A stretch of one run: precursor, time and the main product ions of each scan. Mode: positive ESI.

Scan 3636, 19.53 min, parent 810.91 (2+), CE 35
736.39 999
737.04 828
679.84 461
680.51 331
788.17 303
1164.58 291
722.62 219
666.01 187
793.35 166
1165.59 164

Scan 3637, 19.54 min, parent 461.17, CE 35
177.14 999
339.07 664
298.85 382
195.08 84
443.24 57
145.12 51
320.69 34
424.41 23
267.33 16
345.13 15

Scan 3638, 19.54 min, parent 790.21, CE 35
333.18 999
334.22 991
767.82 268
495.48 255
657.86 250
744.55 184
768.54 153
771.90 133
319.11 115
731.03 106

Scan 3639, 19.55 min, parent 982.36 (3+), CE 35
965.13 999
957.67 593
967.69 519
951.79 362
961.44 312
1289.46 256
966.81 214
946.25 206
1290.09 198
902.49 191

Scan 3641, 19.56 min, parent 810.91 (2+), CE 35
736.64 999
680.09 529
1164.53 193
722.71 138
787.87 137
788.57 136
1165.57 135
665.78 109
737.48 100
1221.56 96

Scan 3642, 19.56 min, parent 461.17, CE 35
177.18 999
339.13 640
298.98 484
338.39 132
443.16 111
195.02 106
145.15 54
424.28 39
438.41 29
416.41 28

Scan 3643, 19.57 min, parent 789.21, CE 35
333.23 999
318.19 193
656.90 188
465.22 73
495.19 56
724.16 52
627.01 46
737.27 38
732.76 33
680.44 30

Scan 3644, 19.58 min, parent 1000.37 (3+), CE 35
975.59 999
969.76 681
985.48 634
983.00 485
979.63 426
1316.72 342
964.18 327
920.84 306
966.32 293
946.15 248

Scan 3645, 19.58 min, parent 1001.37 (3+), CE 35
976.02 999
983.41 641
969.93 626
985.47 454
921.35 432
1316.70 388
986.17 379
964.23 363
979.70 351
975.40 340

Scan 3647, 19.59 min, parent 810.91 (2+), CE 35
736.55 999
680.09 609
737.48 179
1164.51 171
722.67 156
1165.51 139
788.60 137
666.04 132
787.87 109
1221.57 88

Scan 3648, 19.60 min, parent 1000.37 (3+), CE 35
975.67 999
969.94 820
983.15 722
985.54 553
921.03 529
1316.69 519
960.52 447
946.50 336
966.37 301
979.81 294

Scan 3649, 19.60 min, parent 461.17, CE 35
339.18 999
177.16 771
298.79 659
416.13 199
438.63 144
443.22 118
415.31 113
447.87 102
401.10 66
194.80 58

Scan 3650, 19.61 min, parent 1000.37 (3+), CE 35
969.60 999
975.51 891
985.38 840
982.99 541
920.64 394
1307.87 381
957.68 285
1316.52 279
979.43 271
963.77 254

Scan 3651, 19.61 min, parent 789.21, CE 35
333.15 999
318.12 205
657.02 107
495.09 78
375.26 72
465.22 64
723.48 54
626.87 53
737.44 34
744.03 33

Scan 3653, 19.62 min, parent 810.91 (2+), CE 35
736.42 999
680.13 762
737.14 591
788.14 242
1164.56 217
722.65 188
666.21 159
793.25 141
1165.52 116
1065.53 115

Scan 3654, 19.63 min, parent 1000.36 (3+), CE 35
975.67 999
970.09 680
983.20 625
985.24 423
985.85 386
1316.77 367
963.97 346
966.02 235
921.25 234
946.22 224

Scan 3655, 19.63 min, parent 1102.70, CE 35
665.30 999
666.28 915
1084.75 404
648.32 278
647.26 258
1044.61 226
486.28 205
485.33 171
1083.71 119
607.42 114

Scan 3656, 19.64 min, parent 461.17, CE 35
177.11 999
339.00 629
415.22 501
416.36 395
442.16 285
452.25 270
330.15 239
425.28 223
442.88 181
299.08 166

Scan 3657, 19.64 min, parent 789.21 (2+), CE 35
333.14 999
626.65 137
737.44 130
318.08 107
771.37 107
944.31 104
1126.49 104
743.17 104
827.67 94
1007.78 83

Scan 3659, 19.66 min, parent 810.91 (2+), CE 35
736.29 999
737.05 885
680.51 496
679.82 444
788.12 307
1164.53 291
666.15 221
722.67 209
1165.48 167
793.38 140

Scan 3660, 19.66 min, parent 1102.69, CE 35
665.31 999
666.36 781
1084.67 402
647.32 355
648.38 260
485.33 252
1044.51 192
486.33 172
1083.51 122
1043.57 113

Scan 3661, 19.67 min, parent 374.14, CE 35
356.28 999
135.96 419
203.60 293
164.03 230
165.19 205
313.24 188
205.27 147
300.50 135
132.24 107
194.84 100

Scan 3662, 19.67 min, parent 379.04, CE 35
311.01 999
309.99 322
185.03 21

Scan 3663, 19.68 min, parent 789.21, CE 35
333.16 999
318.19 297
737.30 218
627.30 156
656.99 146
703.57 125
681.22 95
375.16 92
317.07 79
465.21 66

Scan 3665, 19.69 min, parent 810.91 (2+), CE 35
736.35 999
680.11 836
737.06 828
1164.56 346
788.17 249
666.13 221
722.69 200
793.32 174
1221.61 144
1065.56 133

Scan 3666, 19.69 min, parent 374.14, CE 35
243.29 999
182.05 770
177.15 735
195.05 619
338.25 589
255.85 534
339.39 505
345.96 468
217.14 426
345.22 370

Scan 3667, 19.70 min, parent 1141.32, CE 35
1082.56 999
1083.64 377
1122.66 363
1123.67 123
1011.61 44
1112.67 31
1054.71 20
1012.79 14
915.72 12
983.39 11

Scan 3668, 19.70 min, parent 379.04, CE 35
310.96 999
309.99 306
185.05 30

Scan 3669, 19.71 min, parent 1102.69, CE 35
666.38 999
665.29 945
1084.67 624
647.25 343
648.20 329
1044.53 270
486.29 259
485.27 191
892.28 173
1083.49 143

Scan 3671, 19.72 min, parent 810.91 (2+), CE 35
736.61 999
680.08 472
788.23 196
1164.57 182
666.11 155
737.45 129
1165.53 120
793.20 100
727.90 66
1065.44 63

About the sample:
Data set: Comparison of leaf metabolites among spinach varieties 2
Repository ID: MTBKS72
